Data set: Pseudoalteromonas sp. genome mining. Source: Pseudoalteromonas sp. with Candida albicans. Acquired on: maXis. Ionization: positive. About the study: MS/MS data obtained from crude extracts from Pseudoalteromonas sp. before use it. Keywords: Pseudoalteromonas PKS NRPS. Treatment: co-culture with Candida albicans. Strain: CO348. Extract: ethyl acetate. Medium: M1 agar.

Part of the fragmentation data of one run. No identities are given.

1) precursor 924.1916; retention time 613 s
strong (>30%): 246.1424 286.8683 288.8660 290.8646 328.1610 459.2547
medium (5-30%): 131.0471 214.1168 229.0928 329.1434 343.1581 360.1826 382.9101 425.2039 442.2282 465.9485 537.0189 924.1984

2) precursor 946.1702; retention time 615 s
strong (>30%): 944.1814 946.1812
medium (5-30%): 831.0943 832.0970 833.0903 834.1011 835.0875
weak (<5%): 246.1455 365.1391 377.1472 701.0530 744.0828 790.0905 816.0569 817.0700 818.0560 835.1533 836.1057

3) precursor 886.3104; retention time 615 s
strong (>30%): 131.0460 229.1132 234.9699 236.9702 246.1424 250.0981 329.0154 331.0123 473.2643
medium (5-30%): 132.0542 228.1351 251.1005 325.1440 332.0174 342.1800 343.1592 360.1860 456.2346

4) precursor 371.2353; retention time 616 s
strong (>30%): 371.2399
medium (5-30%): 283.2617 329.1905
weak (<5%): 97.1011 112.0738 140.0663 142.0666 155.0646 165.1217 166.0849 173.1262 193.1148 252.8493 261.0232 270.8524 284.2670 330.1913 342.0926

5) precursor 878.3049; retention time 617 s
strong (>30%): 208.9575 210.9558 228.1320 246.1432 304.9981 342.1771 343.1606 406.0450 473.2701
medium (5-30%): 131.0479 229.0902 297.1560 302.9983 326.1321 360.1869 404.0493 411.2217 456.2502

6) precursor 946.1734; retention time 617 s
strong (>30%): 944.1843 946.1799
medium (5-30%): 507.2468 831.0937 832.0883 833.0928 835.0966 836.1020
weak (<5%): 131.0484 229.1151 304.2002 406.9756 744.1346 771.0482 814.0723 816.1052 834.0903 887.8245

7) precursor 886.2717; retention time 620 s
strong (>30%): 884.2819 886.2765
medium (5-30%): 331.0135 756.1726 771.2003 772.2058 773.1928 774.2040
weak (<5%): 229.0883 365.1309 640.1598 641.1413 659.1588 757.1647 771.1146 774.2892 808.2275 842.2589

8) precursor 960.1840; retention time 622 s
strong (>30%): 958.1989 960.1955
medium (5-30%): 845.1064 847.1293 850.1306
weak (<5%): 138.0633 246.1420 286.8579 408.1615 733.0917 758.1114 828.0955 830.1108 832.0806 848.1136 848.1571 849.1057 850.0839

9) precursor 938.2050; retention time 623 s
strong (>30%): 228.1333 246.1417 286.8679 288.8658 290.8635 342.1754 343.1590 473.2722
medium (5-30%): 200.1365 229.0977 360.1830 439.2128 456.2469 465.9492 549.0384 551.0331 808.1035 938.2122

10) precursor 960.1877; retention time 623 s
strong (>30%): 958.1910 960.1956
medium (5-30%): 195.1150 280.1210 801.8491 845.0967 846.1157 847.1108 848.0974 918.1700
weak (<5%): 376.0246 412.1877 506.0717 533.2687 536.2615 731.0487 733.0526 849.1038

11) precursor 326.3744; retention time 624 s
strong (>30%): 326.3753
medium (5-30%): 184.2065 186.2182
weak (<5%): 113.1060 144.0282 145.0262 153.0512 185.2050 215.1146 234.0178 267.0943 274.1785 279.1593 285.0003 285.0334 301.2424 310.0462 310.3139

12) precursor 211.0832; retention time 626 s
strong (>30%): 169.0737 193.0737 211.0854
medium (5-30%): 140.0468 167.0579 168.0624 170.0792 185.0667 192.0691 194.0761
weak (<5%): 115.0523 141.0569 142.0604 166.0641 168.9365 183.0510 184.0665 186.0683

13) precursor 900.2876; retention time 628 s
strong (>30%): 898.2985 900.2950
medium (5-30%): 215.0879 333.1157 382.1735 412.2411 496.2498 655.1833 696.2137 717.2409 768.2037 769.1767 770.1873 771.2039 785.2146 786.2261 787.2036 788.2192

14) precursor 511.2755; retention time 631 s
strong (>30%): 138.0526 338.2070 394.2356
medium (5-30%): 100.0381 143.0845 149.1304 163.1467 181.0959 265.1924 293.1864 295.2031 320.2010 321.1862 339.2149 395.2440 412.2387 475.2550 493.2722

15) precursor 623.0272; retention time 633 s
strong (>30%): 540.0043 623.0298
medium (5-30%): 269.9321 331.9521 351.9547 393.9668 413.9727 415.9737 455.9884 457.9821 475.9945 477.9890 541.0096 558.0190
weak (<5%): 291.9409 353.9596 354.9368 373.9617

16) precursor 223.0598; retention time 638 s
strong (>30%): 190.9973 207.0309 209.0118
medium (5-30%): 96.9411 111.0572 142.0467 144.9152 149.0258 151.0473 158.0755 168.0868 176.0915 177.9520 191.9977 197.0113 208.0256 210.0007 215.0162

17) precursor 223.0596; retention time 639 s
strong (>30%): 190.9972 207.0327 209.0125
medium (5-30%): 97.9409 118.9985 121.0640 133.0129 137.9632 151.0213 155.9669 166.0851 180.9752 189.0178 191.9953 192.9981 197.0517 208.0330 223.0589

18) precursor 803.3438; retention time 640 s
strong (>30%): 159.0901 188.0680 205.0964 231.0733 258.1591 332.1212 333.1273 474.2151
medium (5-30%): 260.1390 286.1148 286.1515 288.1337 304.1248 314.1126 472.2268 473.1910 500.1921 573.2855

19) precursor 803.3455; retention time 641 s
strong (>30%): 159.0891 188.0690 205.0960 231.0759 258.1575 288.1338 304.1272 332.1229 474.2118 573.2782
medium (5-30%): 132.0796 260.1374 286.1188 305.1335 314.1150 472.2004 472.2305 500.1889

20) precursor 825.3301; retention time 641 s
strong (>30%): 621.2446 622.2436
medium (5-30%): 145.0961 292.2124 324.1072 515.2838 595.2554 623.2632
weak (<5%): 221.1060 295.1342 411.2314 463.2544 477.3218 512.2469 578.7294 622.3596 721.6252 822.3806

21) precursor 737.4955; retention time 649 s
strong (>30%): 737.5015
weak (<5%): 128.1052 133.0828 233.0376 262.0605 284.1270 315.1936 329.0926 349.2025 391.2460 401.2188 418.1246 426.2005 427.1849 515.7148 575.2617 699.0887 735.4970

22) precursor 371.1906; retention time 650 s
strong (>30%): 368.4222 369.4273
medium (5-30%): 200.2357 201.2397 209.1235 276.2273
weak (<5%): 110.0588 113.0894 120.0762 126.1271 192.9780 237.0244 310.2112 329.1902 332.0610 335.2174 357.7837 369.2993

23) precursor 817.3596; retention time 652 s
strong (>30%): 159.0895 188.0698 205.0969 231.0735 272.1737 288.1347 332.1219
medium (5-30%): 255.1467 270.1223 300.1637 304.1273 314.1082 333.1262 474.2163 486.2499 500.1861 501.2664 587.2988

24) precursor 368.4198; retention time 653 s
strong (>30%): 113.0195 125.0976 126.9557 135.0757 166.9084 167.1013 189.0083 200.2364 201.2365 261.1856 266.9894 313.2083 331.2458
medium (5-30%): 244.0280 261.1152 279.1167 324.1880 325.1533

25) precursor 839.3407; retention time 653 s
strong (>30%): 635.2592
medium (5-30%): 174.0555 207.0675 228.1006 228.1623 239.1375 254.1717 385.0260 523.2864 535.2104 593.2943 609.2756 636.2600 637.2461 839.3410
weak (<5%): 294.1409 451.1879 500.1961

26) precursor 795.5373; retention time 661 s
strong (>30%): 795.5427
weak (<5%): 113.0593 118.0946 144.9875 148.0834 165.0251 175.1274 208.1272 263.2383 270.9979 421.2278 429.2840 467.2563 541.8315 674.8093 699.4437 751.4665 793.5829

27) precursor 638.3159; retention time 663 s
strong (>30%): 170.0578 227.0806 265.0941 620.3113 621.3104
medium (5-30%): 152.0699 171.0628 228.0863 266.1054 313.1725 371.2531 394.2395 475.2618 485.2441 602.3027 603.3054 622.3118 638.3134

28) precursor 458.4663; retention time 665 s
strong (>30%): 212.2365 366.4091 367.4092 458.4724
medium (5-30%): 171.1220 213.2405 259.1344 368.4143
weak (<5%): 199.0895 211.0558 229.1470 275.1115 281.0933 305.7858 312.1740 371.1970 379.2561 438.4053

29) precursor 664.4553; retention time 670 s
strong (>30%): 165.0912 233.1869 277.2139 278.2205 647.4390
medium (5-30%): 121.0635 133.0842 147.0753 177.1100 178.1128 221.1366 234.1933 265.1674 321.2368 337.2267 365.1371 369.2385 649.4415

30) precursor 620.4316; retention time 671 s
strong (>30%): 477.9893 540.0056 558.0146
medium (5-30%): 233.1881 249.0999 269.9347 277.2134 289.9416 290.9265 331.9559 351.9575 393.9672 413.9745 415.9682 455.9843 475.9913 541.0123 604.3107

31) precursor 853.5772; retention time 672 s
strong (>30%): 853.5856
weak (<5%): 110.0454 175.1304 181.0804 205.0852 265.1539 274.9044 277.2373 312.9834 355.0641 409.1940 456.2057 479.2335 479.2868 535.2631 556.2374 644.3058 851.5930

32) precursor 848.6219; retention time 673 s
strong (>30%): 117.0876 175.1309 233.1750 291.2223 848.6333
medium (5-30%): 118.0919 176.1348 234.1792 315.1884 357.1641 407.3142 409.1878 463.2990 499.2618 515.2534 517.2664 548.3739 644.3126

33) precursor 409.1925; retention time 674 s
strong (>30%): 137.0086 171.0096 209.0293 223.0588 224.1248 225.0433 226.0414 227.0511 281.0431 283.0467 299.0610 300.0606
medium (5-30%): 207.0298 224.0627 282.0506 301.0536 364.1669 365.1696

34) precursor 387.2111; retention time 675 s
strong (>30%): 207.0307 223.0620 225.0405 299.0593
medium (5-30%): 105.0697 149.0424 154.0597 167.0516 182.0543 197.0786 208.0367 209.0086 226.0399 235.1006 266.9862 281.0428 282.0526 283.0260

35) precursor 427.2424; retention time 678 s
strong (>30%): 291.1910 427.2470
medium (5-30%): 139.1155 159.0394 166.0193 168.1124 171.0122 197.1305 221.1512 228.2602 279.1745 280.1474 292.1942 298.1633 333.1409 380.3884 424.4858 425.4906

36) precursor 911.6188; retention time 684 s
strong (>30%): 911.6310
medium (5-30%): 909.6116
weak (<5%): 117.0858 168.1046 225.0384 233.1775 239.0951 283.0035 285.0034 356.0639 382.0452 526.2920 539.2414 561.3177 897.2678 908.7156 909.4729 909.7261

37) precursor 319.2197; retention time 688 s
strong (>30%): 319.2227
medium (5-30%): 123.0942 157.1122 177.0645 189.1559 211.1249 239.1319 248.2425 256.1758 274.2458 286.1229 303.2338 317.1528 317.7021
weak (<5%): 124.0381 163.1030 255.1706 317.1997

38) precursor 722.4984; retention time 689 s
strong (>30%): 719.4962 720.4940
medium (5-30%): 133.0851 165.0877 247.2052 291.2289 319.2246 425.2188 705.4827 722.5048
weak (<5%): 121.0620 191.1014 214.9855 273.2276 365.1675 499.2564 679.4491 720.3267

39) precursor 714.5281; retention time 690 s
strong (>30%): 157.1210 215.1628
medium (5-30%): 99.0776 115.0728 117.0896 157.0828 158.1184 175.1306 199.1311 262.2571 263.2577 273.2048 413.2606 425.2184 427.2199 441.2625 712.1979 714.5314

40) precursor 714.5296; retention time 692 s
strong (>30%): 157.1203
medium (5-30%): 99.0785 115.0727 117.0882 133.1048 158.1226 175.1354 185.1100 215.1611 216.1642 227.1723 233.1801 262.2516 291.2184 319.2331 539.2347 711.4156 714.5316

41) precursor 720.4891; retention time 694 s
strong (>30%): 720.4954
medium (5-30%): 717.4698
weak (<5%): 144.0706 177.1111 190.1189 196.9831 214.9835 240.0947 291.2257 323.2781 389.2554 391.2403 403.2346 424.3505 425.2020 426.2168 521.2473 718.4709

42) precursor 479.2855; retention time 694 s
strong (>30%): 207.0279 223.0618 225.0406 281.0461 299.0612
medium (5-30%): 165.0667 181.0974 183.0761 226.0423 227.0397 263.1823 282.0513 283.0268 300.0586 301.0581 355.0711 434.2015 477.2715

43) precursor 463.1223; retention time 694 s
strong (>30%): 223.0603 225.0400 281.0480 299.0606
medium (5-30%): 207.0336 211.0270 224.0620 226.0349 227.0118 227.0433 283.0253 283.0480 285.0096 300.0660 301.0573 337.1591 355.0646 461.2735

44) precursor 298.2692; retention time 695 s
strong (>30%): 121.1012 135.1178 280.2613 281.2448
medium (5-30%): 95.0821 97.0602 97.1007 107.0860 109.0990 111.1149 137.1288 166.1629 219.2093 237.2225 238.2263 265.0157 281.0511 282.2466

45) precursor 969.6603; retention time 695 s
strong (>30%): 969.6705
weak (<5%): 115.0779 117.0889 143.1247 157.1180 175.1314 234.1779 315.1578 503.3174 555.2466 810.5307 965.5976 965.7194 966.5097 966.6033 966.7029 967.6262 967.6759

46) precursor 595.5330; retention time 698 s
strong (>30%): 298.2704
medium (5-30%): 137.0483 149.1308 208.1414 224.0557 239.0941 259.1562 281.2435 281.2656 282.1602 299.2758 309.1982 319.2235 320.2537 321.2575 323.2796 327.3281 593.2993

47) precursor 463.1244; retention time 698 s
strong (>30%): 207.0289 223.0611 225.0402 281.0489 299.0616
medium (5-30%): 149.0425 193.0129 211.0265 224.0616 226.0400 227.0215 266.9919 282.0527 283.0395 285.0049 300.0598 301.0609 355.0685

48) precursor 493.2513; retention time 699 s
strong (>30%): 493.2553
medium (5-30%): 109.1003 124.0010 131.0842 157.0966 166.0489 199.1421 243.1324 253.1892 275.1003 279.1695 435.2112 445.3543 446.3379 447.3586 460.2595 477.2689 491.3977

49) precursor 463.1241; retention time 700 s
strong (>30%): 207.0301 223.0622 225.0406 281.0501 299.0599
medium (5-30%): 193.0110 209.0229 211.0267 224.0623 226.0448 227.0188 228.0233 265.0155 266.9964 282.0504 285.0117 300.0626 301.0677

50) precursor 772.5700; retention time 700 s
strong (>30%): 115.0729 157.1216 215.1590 772.5771
medium (5-30%): 99.0772 100.0852 117.0899 203.1433 210.1770 233.1770 249.1623 291.2126 368.2621 499.2322 501.2700 537.2056 755.5295 769.5257

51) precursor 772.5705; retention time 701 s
strong (>30%): 115.0727 157.1203 215.1618
medium (5-30%): 99.0789 117.0909 158.1222 159.1357 175.1313 233.1767 238.9710 273.2039 359.0256 755.5607 770.1851 772.5773
weak (<5%): 215.0637 216.1622 769.6091

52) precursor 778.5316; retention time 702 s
strong (>30%): 778.5367
medium (5-30%): 554.0052
weak (<5%): 115.0705 223.0639 238.9765 254.9600 256.9766 270.9912 274.9871 355.0634 759.5677 775.5122

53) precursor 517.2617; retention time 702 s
strong (>30%): 499.2565 500.2610 517.2645
medium (5-30%): 136.0584 205.0548 206.0423 231.0324 293.1908 299.0990 473.2734 474.2817 481.2376
weak (<5%): 207.0753 445.2751 455.2130 455.2648 482.2303 515.3667

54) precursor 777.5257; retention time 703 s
strong (>30%): 777.5335
weak (<5%): 223.0592 238.9668 253.9851 254.9603 256.9767 257.9780 270.9890 275.9828 299.0663 355.0738 356.0701 509.2479 554.0068 759.5481 774.5115 774.9976 775.5146

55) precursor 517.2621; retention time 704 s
strong (>30%): 499.2543 500.2585
medium (5-30%): 136.0593 206.0400 299.0961 471.2622 473.2771 474.2853 481.2557 515.2710 517.2656
weak (<5%): 231.0313 293.1889 307.1933 445.2751 446.2812 501.2568 515.3276

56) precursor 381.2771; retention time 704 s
strong (>30%): 279.1651 291.1697 336.2276 337.2224
medium (5-30%): 126.0875 164.1062 178.1190 180.0992 193.1329 206.1203 229.0479 234.1131 235.1138 280.2626 336.1887 339.2314 343.2325 363.2134

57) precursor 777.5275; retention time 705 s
strong (>30%): 777.5339
medium (5-30%): 238.9644 355.0698 759.5724 775.5050
weak (<5%): 117.0904 133.0838 254.9607 256.9722 270.9901 285.0019 341.0124 356.0686 371.0986 507.2402 554.0000 760.5601 775.0051

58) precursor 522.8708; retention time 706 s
strong (>30%): 117.0897 118.0945 175.1349 197.0815 255.1496 313.2059 389.2501 521.3305
medium (5-30%): 105.0709 161.1242 197.1278 237.1087 327.2018 333.1339 386.2306 448.2972 490.2797 502.2690

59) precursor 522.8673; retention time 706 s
strong (>30%): 117.0906 197.0799 233.1766
medium (5-30%): 109.0968 127.0734 175.1340 265.1675 287.1021 291.2164 313.1967 372.2473 389.2524 447.2932 489.2677 520.2899 520.3477 521.2316 521.3465

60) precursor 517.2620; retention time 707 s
strong (>30%): 499.2554 500.2591
medium (5-30%): 136.0604 182.0479 206.0376 231.0358 455.2666 471.2730 473.2729 474.2700 481.2504 482.2539 501.2635 515.2558 517.2659
weak (<5%): 293.1893 445.2835 515.3394

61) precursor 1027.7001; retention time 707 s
strong (>30%): 1027.7147
medium (5-30%): 117.0908 233.1688
weak (<5%): 118.0952 130.0787 156.1146 175.1290 234.1711 291.2095 505.3379 517.2648 1023.7684 1024.7312 1024.7836 1025.5847 1025.7150 1025.7828 1025.9011

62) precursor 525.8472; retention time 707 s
strong (>30%): 525.8511
medium (5-30%): 133.0859 327.2055 489.2770 523.2590 524.3304
weak (<5%): 117.0914 125.0942 135.1131 165.1163 177.1102 215.1416 224.1236 233.1714 305.1127 447.2967 505.3409 523.3813

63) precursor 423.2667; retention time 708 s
strong (>30%): 423.2708
medium (5-30%): 221.0769 305.1715
weak (<5%): 125.0601 149.0191 209.1145 222.0769 241.0369 249.1427 251.0423 279.1882 293.1828 294.1680 306.1738 309.3369 323.1810 364.2206 395.2756

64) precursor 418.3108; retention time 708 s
strong (>30%): 183.0989 381.2892
medium (5-30%): 137.0528 184.1014 209.1189 227.1272 279.1704 283.1874 292.1661 336.2223 382.2867 416.2804
weak (<5%): 144.0426 181.1204 194.0870 234.1223 264.1467 306.2261

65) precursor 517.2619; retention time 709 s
strong (>30%): 136.0595 499.2569 500.2589
medium (5-30%): 182.0460 206.0406 231.0336 299.0612 445.2823 450.2560 451.2770 455.2631 471.2711 473.2727 481.2277 482.2366 515.2547 515.3502 517.2680

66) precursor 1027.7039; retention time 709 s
strong (>30%): 1027.7146
medium (5-30%): 175.1329 517.2623 1023.7544 1025.6825
weak (<5%): 117.0951 123.0908 235.0649 251.1077 257.1039 403.2256 445.2206 446.1895 499.2550 620.2930 671.4675 1025.5945 1025.7588

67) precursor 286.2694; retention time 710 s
strong (>30%): 268.2614 269.2477
medium (5-30%): 95.0825 109.1009 225.1575 226.1434 270.2452
weak (<5%): 97.0649 129.9916 145.0662 147.0631 168.1014 185.0594 204.1117 217.1525 227.2033 243.1809 284.3421

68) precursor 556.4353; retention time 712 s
strong (>30%): 207.0319 223.0630 224.0627 225.0422 266.9965 268.0019 281.0488 285.0066 299.0598 355.0682 356.0719 357.0738
medium (5-30%): 226.0424 282.0526 286.0078 300.0628 301.0597 359.0213

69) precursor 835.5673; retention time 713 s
strong (>30%): 835.5754
weak (<5%): 157.1211 158.1270 312.9881 313.9870 328.9771 330.9868 477.2597 583.2727 584.2730 831.6170

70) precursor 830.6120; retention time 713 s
strong (>30%): 157.1197 830.6240
medium (5-30%): 99.0801 115.0728 117.0892 175.1336 215.1631 233.1728 273.2059 312.9918 328.9782 330.9949 477.2633 517.2593 583.2780 813.6015
weak (<5%): 518.2653 737.5057

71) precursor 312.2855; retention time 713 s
strong (>30%): 135.1122 294.2774 295.2635
medium (5-30%): 97.0742 105.0695 107.0861 109.0972 111.0799 121.0980 126.0897 135.0429 149.1284 151.1403 251.2401 266.1291 296.2628 310.2500 312.2869

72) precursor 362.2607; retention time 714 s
strong (>30%): 280.2638 362.2654
medium (5-30%): 232.0731 281.2593 359.2571
weak (<5%): 95.0837 152.0658 187.1499 212.1516 233.0615 237.1132 274.2031 282.2775 293.1348 302.2424 320.1993 332.7516 360.3599

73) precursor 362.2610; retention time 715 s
strong (>30%): 280.2600 281.2666 360.3549
medium (5-30%): 95.0600 135.1090 153.0867 163.0751 164.0815 178.0608 189.1539 195.1202 260.0973 275.1866 286.1659 297.2490 303.2060 322.2402 360.2279

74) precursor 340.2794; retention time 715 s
strong (>30%): 280.2627
medium (5-30%): 281.2645
weak (<5%): 95.0459 96.0818 98.0604 109.1023 111.0784 176.1476 230.9960 239.1427 275.1729 282.2645 292.0493 293.1610 294.1812 295.1766 299.2770 338.2876
